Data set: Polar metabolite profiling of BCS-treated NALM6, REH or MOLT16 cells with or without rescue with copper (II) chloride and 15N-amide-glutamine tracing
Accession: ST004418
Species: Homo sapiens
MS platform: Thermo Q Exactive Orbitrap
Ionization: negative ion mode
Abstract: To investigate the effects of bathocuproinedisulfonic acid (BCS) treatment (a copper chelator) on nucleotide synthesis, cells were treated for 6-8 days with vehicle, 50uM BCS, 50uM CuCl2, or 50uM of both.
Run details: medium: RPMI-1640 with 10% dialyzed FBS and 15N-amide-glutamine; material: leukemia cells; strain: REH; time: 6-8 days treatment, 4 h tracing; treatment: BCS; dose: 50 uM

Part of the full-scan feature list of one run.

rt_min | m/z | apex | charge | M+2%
9.73 | 306.009 | 3.5e5 | - | -
9.73 | 96.978 | 3.3e5 | - | -
9.73 | 251.042 | 2.6e5 | - | -
9.73 | 229.960 | 2.2e5 | - | -
9.73 | 123.011 | 2.0e5 | - | -
9.73 | 245.063 | 1.6e5 | - | -
9.73 | 232.047 | 1.6e5 | - | -
9.75 | 366.068 | 8.8e5 | - | -
9.75 | 136.042 | 3.7e5 | - | -
9.75 | 171.032 | 2.6e5 | - | -
9.75 | 122.987 | 2.4e5 | - | -
9.75 | 590.031 | 2.0e5 | - | -
9.75 | 200.026 | 2.0e5 | - | -
9.75 | 122.026 | 1.9e5 | - | -
9.77 | 311.015 | 1.9e5 | - | -
9.78 | 134.049 | 5.1e5 | - | -
9.78 | 294.084 | 4.4e5 | 1 | -
9.78 | 278.999 | 3.6e5 | - | -
9.78 | 130.053 | 3.3e5 | - | -
9.78 | 175.010 | 2.2e5 | - | -
9.78 | 98.967 | 2.1e5 | - | -
9.78 | 113.038 | 1.9e5 | - | -
9.78 | 360.026 | 1.8e5 | - | -
9.78 | 321.083 | 1.7e5 | - | -
9.78 | 394.064 | 1.6e5 | - | -
9.80 | 261.073 | 1.9e6 | 1 | -
9.80 | 175.036 | 7.1e5 | - | -
9.80 | 361.023 | 5.5e5 | 1 | -
9.80 | 343.092 | 2.3e5 | - | -
9.80 | 218.068 | 1.9e5 | - | -
9.80 | 136.035 | 1.9e5 | - | -
9.80 | 115.042 | 1.8e5 | - | -
9.80 | 219.052 | 1.7e5 | - | -
9.80 | 185.113 | 1.6e5 | - | -
9.82 | 686.122 | 4.0e5 | - | -
9.82 | 137.042 | 1.6e6 | - | -
9.82 | 78.959 | 6.1e5 | - | -
9.82 | 197.978 | 3.4e5 | - | -
9.82 | 324.066 | 3.0e5 | - | -
9.82 | 159.031 | 2.0e5 | - | -
9.82 | 248.969 | 2.0e5 | - | -
9.85 | 257.982 | 2.5e6 | 1 | 6
9.85 | 132.032 | 1.1e6 | - | -
9.85 | 339.960 | 1.1e6 | 1 | -
9.85 | 251.526 | 6.3e5 | - | -
9.85 | 570.998 | 6.1e5 | 1 | -
9.85 | 118.053 | 5.5e5 | - | -
9.85 | 197.980 | 5.5e5 | - | -
9.85 | 508.054 | 4.7e5 | - | -
9.85 | 131.037 | 4.5e5 | - | -
9.85 | 177.005 | 3.1e5 | - | -
9.85 | 151.053 | 3.0e5 | - | -
9.85 | 229.987 | 2.8e5 | - | -
9.85 | 350.074 | 2.7e5 | - | -
9.85 | 321.066 | 2.6e5 | - | -
9.85 | 139.005 | 2.2e5 | - | -
9.85 | 353.054 | 2.0e5 | - | -
9.85 | 219.176 | 1.9e5 | - | -
9.85 | 174.014 | 1.9e5 | - | -
9.87 | 569.013 | 9.5e5 | 1 | -
9.87 | 525.038 | 8.0e5 | 1 | -
9.87 | 197.058 | 5.1e5 | - | -
9.87 | 558.065 | 4.6e5 | 1 | -
9.87 | 226.084 | 4.0e5 | - | -
9.87 | 126.021 | 3.8e5 | - | -
9.87 | 374.085 | 3.6e5 | - | -
9.87 | 123.058 | 2.9e5 | - | -
9.87 | 252.022 | 2.4e5 | - | -
9.87 | 81.046 | 2.1e5 | - | -
9.87 | 363.058 | 1.6e5 | - | -
9.89 | 327.048 | 7.4e5 | - | -
9.89 | 335.063 | 6.9e5 | - | -
9.89 | 495.081 | 2.0e5 | - | -
9.90 | 124.000 | 2.1e6 | - | -
9.90 | 320.063 | 1.9e6 | - | -
9.90 | 436.082 | 1.4e6 | - | -
9.90 | 261.062 | 4.5e5 | - | -
9.90 | 162.042 | 3.4e5 | - | -
9.90 | 179.048 | 3.3e5 | - | -
9.90 | 260.072 | 3.3e5 | - | -
9.90 | 338.074 | 3.2e5 | - | -
9.90 | 108.005 | 3.1e5 | - | -
9.90 | 102.020 | 3.1e5 | - | -
9.90 | 200.987 | 2.8e5 | - | -
9.90 | 150.045 | 2.7e5 | - | -
9.90 | 369.021 | 2.6e5 | - | -
9.90 | 181.063 | 2.6e5 | - | -
9.90 | 205.530 | 2.4e5 | - | -
9.90 | 160.009 | 2.3e5 | - | -
9.90 | 334.126 | 2.1e5 | - | -
9.90 | 116.985 | 2.0e5 | - | -
9.90 | 168.985 | 2.0e5 | - | -
9.90 | 125.768 | 1.9e5 | - | -
9.90 | 683.056 | 1.6e5 | - | -
9.92 | 286.051 | 2.9e5 | - | -
9.92 | 355.025 | 2.2e5 | - | -
9.92 | 354.073 | 2.1e5 | - | -
9.92 | 251.025 | 2.4e6 | - | -
9.92 | 89.025 | 2.1e6 | - | -
9.92 | 678.074 | 4.5e5 | 1 | -
9.92 | 144.032 | 3.7e5 | - | -
9.92 | 263.041 | 3.0e5 | - | -
9.92 | 979.130 | 2.9e5 | - | -
9.92 | 153.068 | 2.5e5 | - | -
9.92 | 166.056 | 2.1e5 | - | -
9.92 | 362.053 | 2.1e5 | - | -
9.92 | 847.084 | 2.0e5 | - | -
9.92 | 322.981 | 1.7e5 | - | -
9.92 | 546.101 | 1.6e5 | - | -
9.94 | 432.081 | 1.4e6 | 1 | -
9.94 | 259.058 | 5.2e5 | - | -
9.94 | 437.084 | 3.7e5 | - | -
9.94 | 499.062 | 2.9e5 | - | -
9.94 | 248.985 | 2.3e5 | - | -
9.94 | 225.053 | 1.8e5 | - | -
9.95 | 192.989 | 6.3e5 | - | -
9.95 | 154.053 | 4.3e5 | - | -
9.95 | 114.021 | 3.9e5 | - | -
9.95 | 371.020 | 3.6e5 | - | -
9.95 | 336.106 | 2.8e5 | - | -
9.95 | 153.032 | 2.7e5 | - | -
9.95 | 365.003 | 2.3e5 | - | -
9.96 | 647.082 | 2.7e5 | - | -
9.97 | 566.980 | 1.0e6 | 1 | -
9.97 | 72.993 | 5.0e5 | - | -
9.97 | 152.997 | 4.3e5 | - | -
9.97 | 98.025 | 4.1e5 | - | -
9.97 | 124.042 | 3.8e5 | - | -
9.97 | 697.053 | 3.8e5 | 1 | -
9.97 | 193.063 | 3.7e5 | - | -
9.97 | 341.046 | 2.4e5 | - | -
9.97 | 869.065 | 2.3e5 | - | -
9.97 | 116.009 | 2.3e5 | - | -
9.97 | 406.044 | 2.3e5 | - | -
9.97 | 119.000 | 2.1e5 | - | -
9.97 | 231.052 | 1.9e5 | - | -
9.97 | 380.065 | 1.9e5 | - | -
9.97 | 137.026 | 1.8e5 | - | -
9.99 | 336.071 | 4.4e5 | - | -
9.99 | 291.084 | 1.1e6 | 1 | -
9.99 | 229.013 | 5.3e5 | - | -
9.99 | 385.016 | 4.7e5 | - | -
9.99 | 477.071 | 4.3e5 | 1 | -
9.99 | 247.094 | 4.1e5 | - | -
9.99 | 433.073 | 3.8e5 | - | -
9.99 | 143.109 | 3.0e5 | - | -
9.99 | 142.053 | 2.9e5 | - | -
9.99 | 351.039 | 2.0e5 | - | -
9.99 | 333.028 | 1.6e5 | - | -
10.01 | 248.078 | 2.9e5 | - | -
10.02 | 189.053 | 8.5e5 | - | -
10.02 | 76.012 | 3.9e5 | - | -
10.02 | 289.021 | 3.3e5 | - | -
10.02 | 446.034 | 2.5e5 | - | -
10.02 | 172.063 | 2.4e5 | - | -
10.02 | 414.070 | 2.2e5 | - | -
10.02 | 196.063 | 2.1e5 | - | -
10.02 | 458.041 | 2.0e5 | - | -
10.02 | 232.083 | 1.8e5 | - | -
10.02 | 122.026 | 1.8e5 | - | -
10.04 | 319.031 | 9.0e5 | 1 | -
10.04 | 115.005 | 2.1e6 | - | -
10.04 | 275.042 | 1.4e6 | - | -
10.04 | 86.025 | 3.2e5 | - | -
10.04 | 199.026 | 3.2e5 | - | -
10.04 | 487.101 | 2.5e5 | - | -
10.04 | 175.088 | 2.4e5 | - | -
10.04 | 166.062 | 2.2e5 | - | -
10.04 | 318.047 | 1.8e5 | - | -
10.06 | 476.071 | 1.5e6 | - | -
10.06 | 413.067 | 9.9e5 | - | -
10.07 | 339.049 | 5.5e5 | - | -
10.07 | 364.070 | 4.2e5 | - | -
10.07 | 486.056 | 2.9e5 | - | -
10.07 | 363.108 | 1.7e5 | - | -
10.09 | 274.058 | 8.5e5 | - | -
10.09 | 315.045 | 5.3e5 | 1 | -
10.09 | 267.073 | 3.4e5 | - | -
10.09 | 313.045 | 3.4e5 | - | -
10.09 | 359.063 | 2.2e5 | - | -
10.09 | 152.037 | 1.8e5 | - | -
10.11 | 426.023 | 2.5e6 | 1 | 42
10.12 | 386.067 | 1.3e6 | 1 | -
10.12 | 335.043 | 9.6e5 | - | -
10.12 | 213.003 | 5.8e5 | - | -
10.12 | 175.018 | 5.2e5 | - | -
10.12 | 389.034 | 3.3e5 | - | -
10.12 | 350.976 | 3.2e5 | - | -
10.12 | 257.021 | 3.2e5 | - | -
10.12 | 186.040 | 2.9e5 | - | -
10.12 | 353.054 | 2.9e5 | - | -
10.12 | 229.036 | 2.6e5 | - | -
10.12 | 129.016 | 2.5e5 | - | -
10.12 | 327.034 | 2.3e5 | - | -
10.12 | 381.543 | 2.1e5 | - | -
10.12 | 337.057 | 2.0e5 | - | -
10.12 | 383.065 | 1.9e5 | - | -
10.12 | 109.042 | 1.9e5 | - | -
10.12 | 407.045 | 1.9e5 | - | -
10.12 | 394.987 | 1.9e5 | - | -
10.12 | 355.053 | 1.8e5 | - | -
10.12 | 380.050 | 1.7e5 | - | -
10.13 | 346.057 | 1.8e5 | - | -
10.14 | 382.081 | 6.4e5 | - | -
10.14 | 160.042 | 4.9e5 | - | -
10.14 | 232.047 | 2.4e5 | - | -
10.14 | 481.041 | 2.3e5 | - | -
10.14 | 369.004 | 2.0e5 | - | -
10.14 | 294.050 | 1.7e5 | - | -
10.16 | 218.032 | 1.3e6 | - | -
10.16 | 606.076 | 1.2e6 | - | -
10.16 | 303.033 | 4.9e5 | - | -
10.16 | 524.080 | 4.8e5 | 1 | -
10.16 | 73.030 | 4.8e5 | - | -
10.16 | 318.095 | 4.7e5 | - | -
10.16 | 249.062 | 3.3e5 | - | -
10.16 | 296.044 | 3.1e5 | - | -
10.16 | 424.056 | 1.9e5 | - | -
10.16 | 381.084 | 1.7e5 | - | -
10.16 | 429.021 | 1.7e5 | - | -
10.16 | 289.068 | 1.6e5 | - | -
10.16 | 100.988 | 1.6e5 | - | -
10.19 | 607.073 | 2.4e6 | - | -
10.19 | 191.030 | 8.0e5 | - | -
10.19 | 128.001 | 6.9e5 | - | -
10.19 | 303.531 | 4.6e5 | - | -
10.19 | 396.971 | 4.5e5 | - | -
10.19 | 506.070 | 3.7e5 | - | -
10.19 | 302.534 | 2.1e5 | - | -
10.19 | 510.122 | 1.6e5 | - | -
10.21 | 608.071 | 2.2e6 | - | -
10.21 | 457.057 | 6.0e5 | 1 | -
10.21 | 217.017 | 8.9e5 | - | -
10.21 | 339.058 | 6.5e5 | 1 | -
10.21 | 217.036 | 3.9e5 | - | -
10.21 | 128.982 | 3.2e5 | - | -
10.21 | 294.994 | 2.7e5 | - | -
10.21 | 529.086 | 2.6e5 | - | -
10.21 | 362.042 | 1.9e5 | - | -
10.23 | 232.947 | 2.3e5 | - | -
10.23 | 564.965 | 1.8e5 | - | -
10.24 | 365.054 | 7.9e5 | - | -
10.24 | 609.074 | 5.3e5 | 1 | -
10.24 | 512.091 | 4.5e5 | - | -
10.24 | 190.950 | 4.1e5 | - | -
10.24 | 175.018 | 2.0e5 | - | -
10.24 | 341.005 | 1.7e5 | - | -
10.24 | 86.987 | 1.6e5 | - | -
10.26 | 539.003 | 2.6e5 | - | -
10.26 | 346.047 | 2.6e5 | - | -
10.26 | 168.992 | 1.2e6 | - | -
10.26 | 152.982 | 1.2e6 | - | -
10.26 | 147.025 | 9.1e5 | - | -
10.26 | 191.090 | 5.2e5 | - | -
10.26 | 147.078 | 4.3e5 | - | -
10.26 | 89.013 | 3.2e5 | - | -
10.26 | 375.069 | 3.0e5 | - | -
10.26 | 174.018 | 2.2e5 | - | -
10.26 | 256.237 | 1.9e5 | - | -
10.28 | 530.101 | 3.3e5 | 1 | -
10.28 | 398.058 | 2.0e5 | - | -
10.28 | 457.025 | 1.8e5 | - | -
10.28 | 425.004 | 1.9e6 | 1 | -
10.28 | 423.040 | 1.7e6 | - | -
10.28 | 96.970 | 9.5e5 | - | -
10.28 | 599.021 | 6.0e5 | - | -
10.28 | 583.061 | 3.2e5 | 1 | -
10.28 | 113.007 | 3.0e5 | - | -
10.28 | 439.014 | 2.9e5 | - | -
10.28 | 341.975 | 2.4e5 | - | -
10.28 | 363.023 | 2.0e5 | - | -
10.28 | 307.067 | 1.9e5 | - | -
10.28 | 566.115 | 1.9e5 | - | -
10.28 | 605.004 | 1.9e5 | - | -
10.28 | 653.053 | 1.8e5 | - | -
10.28 | 342.076 | 1.7e5 | - | -
10.28 | 377.035 | 1.7e5 | - | -
10.28 | 230.068 | 1.7e5 | - | -
10.30 | 443.014 | 1.7e6 | 1 | -
10.30 | 617.032 | 6.9e5 | 1 | -
10.30 | 520.992 | 6.1e5 | - | -
10.30 | 502.982 | 5.9e5 | 1 | -
10.31 | 635.042 | 5.0e5 | 1 | -
10.31 | 487.022 | 3.6e5 | - | -
10.31 | 186.954 | 2.7e5 | - | -
10.31 | 263.018 | 2.3e5 | - | -
10.31 | 317.050 | 2.1e5 | - | -
10.31 | 233.007 | 1.9e5 | - | -
10.31 | 168.985 | 1.8e5 | - | -
10.33 | 341.073 | 1.2e6 | - | -
10.33 | 385.052 | 7.6e5 | 1 | -
10.33 | 105.020 | 1.8e6 | - | -
10.33 | 131.000 | 1.7e6 | - | -
10.33 | 143.000 | 9.4e5 | - | -
10.33 | 73.030 | 9.0e5 | - | -
10.33 | 405.030 | 8.1e5 | - | -
10.33 | 343.029 | 6.1e5 | 1 | -
10.33 | 601.072 | 4.9e5 | - | -
10.33 | 72.993 | 3.1e5 | - | -
10.33 | 299.039 | 3.0e5 | - | -
10.33 | 251.018 | 2.9e5 | - | -
10.33 | 584.125 | 2.0e5 | - | -
10.33 | 343.043 | 2.0e5 | - | -
10.33 | 637.049 | 1.9e5 | - | -
10.33 | 519.075 | 1.9e5 | - | -
10.33 | 109.042 | 1.9e5 | - | -
10.33 | 600.024 | 1.9e5 | - | -
10.33 | 319.049 | 1.8e5 | - | -
10.33 | 234.063 | 1.8e5 | - | -
10.33 | 273.073 | 1.7e5 | - | -
10.33 | 301.019 | 1.6e5 | - | -
10.33 | 619.037 | 1.6e5 | - | -
10.35 | 361.040 | 4.7e5 | - | -
10.35 | 461.025 | 4.0e5 | - | -
10.35 | 422.077 | 2.3e5 | - | -
10.35 | 247.047 | 2.2e5 | - | -
10.36 | 88.012 | 1.7e6 | - | -
10.36 | 441.051 | 1.7e6 | 1 | -
10.36 | 208.047 | 6.8e5 | - | -
10.36 | 129.025 | 5.7e5 | - | -
10.36 | 209.042 | 4.3e5 | - | -
10.36 | 619.082 | 3.0e5 | - | -
10.36 | 755.076 | 2.5e5 | - | -
10.36 | 87.030 | 2.0e5 | - | -
10.38 | 327.048 | 1.8e5 | - | -
10.38 | 257.982 | 1.6e6 | 1 | 11
10.38 | 191.031 | 1.1e6 | - | -
10.38 | 147.026 | 9.8e5 | - | -
10.38 | 559.073 | 6.7e5 | 1 | -
10.38 | 129.016 | 6.1e5 | - | -
10.38 | 350.038 | 5.8e5 | - | -
10.38 | 586.993 | 5.2e5 | 1 | -
10.38 | 281.029 | 5.1e5 | - | -
10.38 | 412.052 | 3.8e5 | - | -
10.38 | 86.001 | 3.0e5 | - | -
10.38 | 505.032 | 3.0e5 | - | -
10.38 | 430.062 | 2.7e5 | - | -
10.38 | 521.994 | 1.9e5 | - | -
10.38 | 251.042 | 1.9e5 | - | -
10.38 | 558.097 | 1.7e5 | - | -
10.38 | 350.976 | 1.6e5 | - | -
10.40 | 541.062 | 9.5e5 | 1 | -
10.41 | 427.959 | 1.6e6 | - | -
10.41 | 347.041 | 1.4e6 | - | -
10.41 | 191.013 | 9.4e5 | - | -
10.41 | 174.014 | 4.8e5 | - | -
10.41 | 504.010 | 4.3e5 | - | -
10.41 | 86.033 | 3.8e5 | - | -
10.41 | 539.069 | 3.5e5 | 1 | -
10.41 | 348.037 | 2.6e5 | - | -
10.41 | 397.043 | 1.9e5 | - | -
10.41 | 406.993 | 1.7e5 | - | -
10.41 | 520.078 | 1.6e5 | - | -
10.42 | 294.084 | 7.5e5 | - | -
10.43 | 366.068 | 8.9e5 | 1 | -
10.43 | 368.009 | 4.6e5 | - | -
10.43 | 129.016 | 4.4e5 | - | -
10.43 | 557.079 | 3.0e5 | - | -
10.43 | 615.016 | 2.2e5 | 1 | -
10.45 | 633.026 | 2.1e5 | - | -
10.45 | 440.999 | 9.5e5 | - | -
10.45 | 209.021 | 7.6e5 | - | -
10.45 | 428.950 | 7.3e5 | 1 | -
10.45 | 421.025 | 6.6e5 | - | -
10.45 | 233.012 | 6.1e5 | - | -
10.45 | 557.057 | 4.9e5 | 1 | -
10.45 | 72.993 | 4.0e5 | - | -
10.45 | 555.063 | 2.9e5 | 1 | -
10.45 | 454.066 | 2.8e5 | - | -
10.45 | 116.037 | 2.6e5 | - | -
10.45 | 205.000 | 2.6e5 | - | -
10.45 | 289.069 | 2.4e5 | - | -
10.45 | 162.042 | 2.3e5 | - | -
10.45 | 536.987 | 2.1e5 | - | -
10.45 | 170.011 | 2.0e5 | - | -
10.45 | 439.051 | 1.9e5 | - | -
10.47 | 417.054 | 2.4e6 | 1 | -
10.47 | 439.035 | 2.6e5 | - | -
10.48 | 183.972 | 1.4e6 | - | -
10.48 | 382.966 | 5.8e5 | - | -
10.48 | 119.000 | 4.4e5 | - | -
10.48 | 166.016 | 4.0e5 | - | -
10.48 | 140.037 | 4.0e5 | - | -
10.48 | 442.066 | 2.3e5 | 1 | -
10.48 | 116.985 | 2.1e5 | - | -
10.48 | 142.016 | 1.6e5 | - | -
10.50 | 409.091 | 2.5e5 | - | -
10.50 | 184.026 | 9.1e5 | - | -
10.50 | 189.022 | 5.6e5 | - | -
10.50 | 72.993 | 5.1e5 | - | -
10.50 | 520.005 | 4.6e5 | 1 | -
10.50 | 421.040 | 2.8e5 | - | -
10.50 | 113.026 | 2.5e5 | - | -
10.50 | 188.026 | 2.2e5 | - | -
10.50 | 518.977 | 2.2e5 | - | -
10.50 | 422.990 | 2.1e5 | - | -
10.50 | 325.078 | 2.0e5 | - | -
10.50 | 151.053 | 1.9e5 | - | -
10.50 | 506.082 | 1.8e5 | - | -
10.50 | 442.002 | 1.7e5 | - | -
